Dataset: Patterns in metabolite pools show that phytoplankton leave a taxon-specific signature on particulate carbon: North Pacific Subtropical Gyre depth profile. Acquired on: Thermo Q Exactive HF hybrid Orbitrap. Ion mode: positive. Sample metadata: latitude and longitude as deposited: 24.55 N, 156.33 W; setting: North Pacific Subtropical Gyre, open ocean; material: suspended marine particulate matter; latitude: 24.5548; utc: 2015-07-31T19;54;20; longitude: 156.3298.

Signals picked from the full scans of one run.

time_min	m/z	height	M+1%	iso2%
0.59	291.486	2.7e5	-	-
0.59	273.962	3.7e5	-	-
0.59	103.051	3.5e5	-	-
0.59	376.423	2.9e5	-	-
0.59	315.438	2.9e5	-	-
0.59	154.512	2.9e5	-	-
0.59	481.396	2.7e5	-	-
0.59	300.076	2.6e5	-	-
0.59	334.429	2.6e5	-	-
0.60	186.497	3.8e5	-	-
0.60	128.495	3.8e5	-	-
0.60	207.485	3.8e5	-	-
0.60	481.896	3.4e5	-	-
0.60	222.659	3.1e5	-	-
0.60	346.919	4.0e5	-	-
0.60	303.970	4.0e5	-	-
0.60	410.917	3.9e5	-	-
0.60	144.005	3.9e5	-	-
0.60	324.266	3.4e5	-	-
0.60	255.945	3.4e5	-	-
0.60	284.004	3.3e5	-	-
0.60	300.441	3.3e5	-	-
0.60	425.897	3.2e5	-	-
0.60	243.501	3.2e5	-	-
0.60	281.451	3.0e5	-	-
0.60	161.017	2.7e5	-	-
0.60	396.902	2.3e5	-	-
0.60	176.524	2.2e5	-	-
0.61	185.999	3.9e5	-	-
0.61	105.493	3.8e5	-	-
0.61	425.878	3.8e5	-	-
0.61	165.508	3.8e5	-	-
0.61	176.493	3.7e5	-	-
0.61	438.403	3.7e5	-	-
0.61	283.954	3.7e5	-	-
0.61	432.868	3.6e5	-	-
0.61	122.548	3.5e5	-	-
0.61	502.872	3.5e5	-	-
0.61	273.950	3.5e5	-	-
0.61	483.375	3.4e5	-	-
0.61	412.896	3.3e5	-	-
0.61	203.473	3.2e5	-	-
0.61	260.988	3.8e5	-	-
0.61	155.980	3.8e5	-	-
0.61	409.921	3.7e5	-	-
0.61	437.404	3.7e5	-	-
0.61	368.399	3.7e5	-	-
0.61	360.410	3.6e5	-	-
0.61	479.856	3.6e5	-	-
0.61	371.427	3.5e5	-	-
0.61	177.948	3.5e5	-	-
0.61	135.467	3.5e5	-	-
0.61	452.893	3.4e5	-	-
0.61	385.904	3.4e5	-	-
0.61	272.446	3.4e5	-	-
0.61	398.898	3.3e5	-	-
0.61	119.490	3.2e5	-	-
0.61	171.501	3.0e5	-	-
0.61	231.108	3.0e5	-	-
0.61	148.492	2.9e5	-	-
0.62	302.439	3.7e5	-	-
0.62	178.997	3.5e5	-	-
0.62	161.515	3.5e5	-	-
0.62	241.455	3.3e5	-	-
0.62	445.393	3.2e5	-	-
0.62	322.934	3.0e5	-	-
0.62	321.937	3.0e5	-	-
0.62	246.989	3.4e5	-	-
0.62	231.993	3.4e5	-	-
0.62	242.471	3.2e5	-	-
0.63	230.959	3.7e5	-	-
0.63	406.900	3.5e5	-	-
0.72	434.691	3.8e5	-	-
0.72	294.782	3.7e5	-	-
0.72	488.656	3.6e5	-	-
0.72	376.732	3.5e5	-	-
0.72	290.788	3.5e5	-	-
0.72	318.774	3.5e5	-	-
0.72	428.700	3.4e5	-	-
0.72	476.690	3.3e5	-	-
0.72	246.852	3.3e5	-	-
0.72	232.829	2.8e5	-	-
0.72	236.824	2.1e5	-	-
0.72	176.868	1.9e5	-	-
0.72	270.862	3.9e5	-	-
0.72	186.897	3.6e5	-	-
0.72	167.967	3.6e5	-	-
0.72	200.877	3.1e5	-	-
0.72	290.848	3.0e5	-	-
0.72	98.919	3.0e5	-	-
0.72	273.916	2.8e5	-	-
0.72	246.955	2.8e5	-	-
0.72	202.874	2.2e5	-	-
0.72	126.896	2.1e5	-	-
0.72	124.898	2.0e5	-	-
0.73	662.750	3.9e5	-	-
0.73	234.894	3.8e5	-	-
0.73	324.869	3.8e5	-	-
0.73	396.808	3.7e5	-	-
0.73	300.877	3.6e5	-	-
